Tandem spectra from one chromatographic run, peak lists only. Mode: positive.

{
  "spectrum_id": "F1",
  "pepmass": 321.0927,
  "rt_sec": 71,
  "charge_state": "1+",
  "mz": [62.983, 229.009, 233.040, 247.056],
  "int": [100, 17, 50, 4]
}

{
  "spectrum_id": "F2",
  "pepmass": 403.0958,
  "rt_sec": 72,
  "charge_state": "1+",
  "mz": [62.983, 112.896, 133.024, 229.009, 233.040, 234.044, 247.056, 275.051],
  "int": [46, 5, 7, 19, 100, 8, 11, 7]
}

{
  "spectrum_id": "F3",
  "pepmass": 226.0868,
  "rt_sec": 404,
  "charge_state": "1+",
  "mz": [52.899, 54.046, 79.879, 122.113, 224.080, 226.087],
  "int": [5, 4, 5, 6, 12, 100]
}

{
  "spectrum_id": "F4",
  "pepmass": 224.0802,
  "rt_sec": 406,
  "mz": [51.078, 92.048, 111.015, 112.023, 113.010, 222.025, 224.080],
  "int": [3, 4, 25, 4, 16, 39, 100]
}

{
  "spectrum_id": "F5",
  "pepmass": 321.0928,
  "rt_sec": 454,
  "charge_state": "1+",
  "mz": [62.983, 133.024, 229.009, 233.040, 234.044, 247.056],
  "int": [100, 5, 14, 51, 4, 5]
}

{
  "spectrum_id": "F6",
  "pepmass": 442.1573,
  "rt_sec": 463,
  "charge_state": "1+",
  "mz": [262.091, 278.110, 294.081, 396.152, 397.155, 442.158],
  "int": [2, 2, 4, 30, 6, 100]
}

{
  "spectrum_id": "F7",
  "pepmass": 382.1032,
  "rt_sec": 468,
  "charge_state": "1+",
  "mz": [262.091, 278.110, 336.098, 337.101, 382.103],
  "int": [2, 4, 27, 6, 100]
}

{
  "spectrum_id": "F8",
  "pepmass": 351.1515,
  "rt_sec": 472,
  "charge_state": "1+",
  "mz": [333.141, 334.145, 351.152],
  "int": [100, 23, 86]
}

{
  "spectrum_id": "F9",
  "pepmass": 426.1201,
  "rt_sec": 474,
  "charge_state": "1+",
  "mz": [164.017, 278.110, 279.094, 280.097, 294.081, 302.110, 303.114, 336.097, 337.101, 348.116, 349.118, 380.115, 381.119, 382.103, 383.107, 424.114, 426.121],
  "int": [13, 6, 10, 3, 1, 8, 2, 8, 3, 17, 3, 20, 3, 32, 8, 10, 100]
}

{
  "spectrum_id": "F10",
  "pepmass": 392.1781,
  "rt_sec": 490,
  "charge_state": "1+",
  "mz": [149.024, 278.110, 346.173, 347.176, 392.178],
  "int": [3, 2, 27, 6, 100]
}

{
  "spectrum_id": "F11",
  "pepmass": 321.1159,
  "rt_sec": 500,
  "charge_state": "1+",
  "mz": [62.983, 233.040, 279.094, 280.097],
  "int": [18, 9, 100, 19]
}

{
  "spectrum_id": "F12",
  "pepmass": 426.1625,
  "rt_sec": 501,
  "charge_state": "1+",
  "mz": [262.092, 278.111, 294.081, 380.157, 381.161, 426.163],
  "int": [3, 2, 3, 30, 8, 100]
}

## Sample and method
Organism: Homo sapiens
MS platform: Q Exactive
Material: cultured cells
Title: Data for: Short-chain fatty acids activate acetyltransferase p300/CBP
